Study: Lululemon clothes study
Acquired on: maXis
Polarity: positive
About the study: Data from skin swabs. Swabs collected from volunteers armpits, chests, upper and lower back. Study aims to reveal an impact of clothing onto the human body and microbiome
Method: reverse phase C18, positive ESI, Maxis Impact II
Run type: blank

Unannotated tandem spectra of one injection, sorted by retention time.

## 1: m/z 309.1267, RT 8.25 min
strong (>30%): 309.1307
medium (5-30%): 116.8421 159.0654 169.1230 208.1391 276.8844 291.8304 307.1204
weak (<5%): 306.3670

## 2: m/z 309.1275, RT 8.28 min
strong (>30%): 285.1362 309.1316
medium (5-30%): 116.9819 167.0340 231.1370 236.1566 262.8311 269.0632 270.2765 286.8336

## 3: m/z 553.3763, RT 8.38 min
strong (>30%): 117.0890 173.1524 233.1704 325.3607 542.3801 550.6292 553.3795
medium (5-30%): 81.0328 214.1553 221.1179 231.1919 241.1099 388.2679 529.9758

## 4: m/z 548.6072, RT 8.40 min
strong (>30%): 115.1113 548.6112
medium (5-30%): 87.0416 173.1517 175.1398 183.1005 193.0407 197.1295 239.2424 430.9973 453.9345 510.1028 521.7913 542.8896

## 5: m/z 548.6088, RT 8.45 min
strong (>30%): 548.6101
medium (5-30%): 109.1046 209.1028 242.3018 296.3172 313.1738 323.1480 338.1022 452.9258 491.3344 503.3521 536.9626 546.3899 546.5917

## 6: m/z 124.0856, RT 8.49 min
strong (>30%): 124.0857
medium (5-30%): 124.0510

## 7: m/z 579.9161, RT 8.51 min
strong (>30%): 101.0847 115.1121 173.1526 185.1406 231.1989 250.2077
medium (5-30%): 87.0374 111.1147 118.0916 175.1332 214.1546 331.2054 371.2418 506.3358

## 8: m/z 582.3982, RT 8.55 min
strong (>30%): 115.1128 582.4007
medium (5-30%): 123.1192 173.1583 173.1791 249.1031 312.0534 337.1026 341.2175 385.2552 561.3864 562.3730 579.9250 580.4552

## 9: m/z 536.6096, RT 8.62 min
strong (>30%): 536.6073
medium (5-30%): 112.0509 195.1716 242.1528 270.7221 283.2630 284.3332 295.8035 299.0594 299.0870 325.8094 447.2933 520.5320 526.4965

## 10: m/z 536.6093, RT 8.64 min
strong (>30%): 536.6135
medium (5-30%): 175.9523 213.1070 284.3028 298.3536 300.2796 301.0842 403.2378 424.0834 440.1992 465.2520 517.4240 532.2787 533.0600

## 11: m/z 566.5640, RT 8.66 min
strong (>30%): 115.1135 117.0939 191.1665 209.1169 257.1636 282.2764 309.3328 310.3113 401.1133 429.2749
medium (5-30%): 160.1395 167.0521 174.1476 286.8168

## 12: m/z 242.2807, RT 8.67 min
strong (>30%): 242.2844
medium (5-30%): 209.1571 227.1967

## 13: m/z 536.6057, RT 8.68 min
strong (>30%): 536.6116
medium (5-30%): 115.1090 117.0939 173.1555 203.1271 223.2398 265.2807 281.2887 282.2682 284.3027 284.3363 329.0306 381.2475 534.6013

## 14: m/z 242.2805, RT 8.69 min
strong (>30%): 187.1293 205.1929 226.1772 227.1096

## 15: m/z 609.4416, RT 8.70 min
strong (>30%): 87.0471 115.1112 116.1162 117.1007 135.1207 173.1526 231.1955 243.1744 272.2016 289.2348 308.2446 367.2707 505.3236 600.9547

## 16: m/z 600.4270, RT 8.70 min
strong (>30%): 115.1106 173.1535 175.1336 231.1921 598.6340
medium (5-30%): 117.0903 135.1098 185.1378 214.1664 244.1617 249.1974 365.2940 429.2746 506.5257

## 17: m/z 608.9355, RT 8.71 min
strong (>30%): 101.0990 115.1118 117.0916 145.0809 173.1527 427.3074 598.4594 600.9490 607.4080
medium (5-30%): 81.0304 191.1518 215.1678 261.7126 302.2299

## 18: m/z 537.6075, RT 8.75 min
strong (>30%): 282.2796 283.2791 298.3508
medium (5-30%): 115.0708 173.1506 278.0023 278.7366 281.2929 284.3342 299.3130 363.1726 409.0902 534.5984 535.3966

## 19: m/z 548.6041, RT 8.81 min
strong (>30%): 93.0694 115.9590 171.1204 173.1479 175.1320 299.3456 310.3185 346.9439 426.3262 475.3586 511.0122 539.9893 545.3522 546.5946

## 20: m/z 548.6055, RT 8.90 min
strong (>30%): 548.6096
medium (5-30%): 115.9675 173.0744 291.2283 292.9948 296.3271 298.3452 505.1136 517.3293 531.6729 534.4776 546.4825 546.5607 546.6129

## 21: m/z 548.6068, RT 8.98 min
strong (>30%): 548.6129
medium (5-30%): 115.1137 117.0942 173.1534 175.9687 184.8838 194.1523 296.3234 298.3448 299.3495 324.8331 412.0363 536.9862 546.5981

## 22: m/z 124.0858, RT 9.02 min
strong (>30%): 124.0860
weak (<5%): 83.0603

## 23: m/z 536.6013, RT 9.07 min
strong (>30%): 122.1074 175.0136 243.1086 279.8950 281.2826 282.2848 283.2806 284.3370 298.3462 299.3153 300.8085 371.0865 387.1622 520.0150

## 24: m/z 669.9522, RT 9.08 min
strong (>30%): 81.0275 115.1162 173.1540 175.1585 214.1553 231.1927 261.1748 324.9406 501.6694 503.3613 505.4859 666.4674 667.0897 667.4841

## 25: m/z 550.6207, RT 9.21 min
strong (>30%): 548.6099 550.6264
medium (5-30%): 86.1003 101.0988 115.1156 175.1334 190.8996 207.1003 226.9929 283.2094 298.3491 300.3593 535.5405 548.3387

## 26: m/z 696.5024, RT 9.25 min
strong (>30%): 101.0730 115.1125 173.1554 233.1744 262.2444 264.2737 265.2750 298.7433 299.2460 301.2148 365.2328 427.2935 487.3335 543.3688

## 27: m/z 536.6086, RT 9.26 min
strong (>30%): 536.6102
medium (5-30%): 203.0567 239.1135 254.2630 270.3165 281.2915 282.2833 284.3194 319.2152 375.3070 405.1928 518.4950 534.4786 534.6121

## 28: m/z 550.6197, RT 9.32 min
strong (>30%): 548.6090 550.6270
medium (5-30%): 87.0488 173.1687 190.8967 203.0874 213.1099 217.0439 223.0584 267.0971 296.3345 298.3458 300.3556 548.5511

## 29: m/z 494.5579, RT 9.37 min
strong (>30%): 494.5640
medium (5-30%): 87.0434 117.0896 159.0401 207.0170 228.7935 235.0897 268.3026 270.3101 299.7933 324.1507 371.1664 456.2369 492.9993

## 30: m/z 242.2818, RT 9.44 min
strong (>30%): 242.2836
medium (5-30%): 133.9773

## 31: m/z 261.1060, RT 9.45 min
strong (>30%): 261.1086
medium (5-30%): 149.0532 201.1508 202.9909 207.0972 220.0881 220.1738

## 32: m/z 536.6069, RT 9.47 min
strong (>30%): 536.6077
medium (5-30%): 248.1390 252.0884 268.2991 281.3052 282.2750 284.3332 482.3430 485.3436 505.1529 517.9763 527.1630

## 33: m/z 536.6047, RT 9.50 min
strong (>30%): 536.6115
medium (5-30%): 282.2740 284.3239 298.3390 299.3649 372.9590 421.2571 470.9984 531.3080 534.5538 534.5952
weak (<5%): 481.9440

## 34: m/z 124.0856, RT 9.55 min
strong (>30%): 124.0854
medium (5-30%): 107.0628

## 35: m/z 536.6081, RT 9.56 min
strong (>30%): 536.6115
medium (5-30%): 190.9071 235.1287 247.0918 270.3052 282.2758 283.1012 285.3237 287.8657 298.3355 299.0595 325.1688 367.1591 534.5954

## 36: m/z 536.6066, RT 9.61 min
strong (>30%): 536.6106
medium (5-30%): 218.8496 283.2837 284.2532 284.3304 298.3372 365.3012 475.7021 517.3710 525.8169 532.8821 534.5660

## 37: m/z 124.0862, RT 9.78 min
strong (>30%): 124.0883
weak (<5%): 89.4889

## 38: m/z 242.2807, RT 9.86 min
strong (>30%): 242.2841
medium (5-30%): 115.9460 222.9691 225.1572

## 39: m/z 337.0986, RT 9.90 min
strong (>30%): 337.1031
medium (5-30%): 191.8964 196.0707 242.8437 260.0902 278.8087 290.9693 295.2037 302.7966

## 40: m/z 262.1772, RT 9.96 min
strong (>30%): 262.1784
medium (5-30%): 123.0485 175.1343 186.1227 189.0876 204.0192 204.1672 206.1189 217.0643 218.1689 219.1171 220.1648

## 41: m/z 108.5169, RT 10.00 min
strong (>30%): 91.9423 98.0147 98.9632
medium (5-30%): 74.9696 76.9307 87.0044 89.9641 90.9538 96.0104 97.0062 100.0148 100.9607

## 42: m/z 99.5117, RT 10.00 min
strong (>30%): 74.9368 78.9967 79.0179 80.9915 84.9465 88.9996 92.9502 97.0104 97.0337 98.0091
medium (5-30%): 96.0261
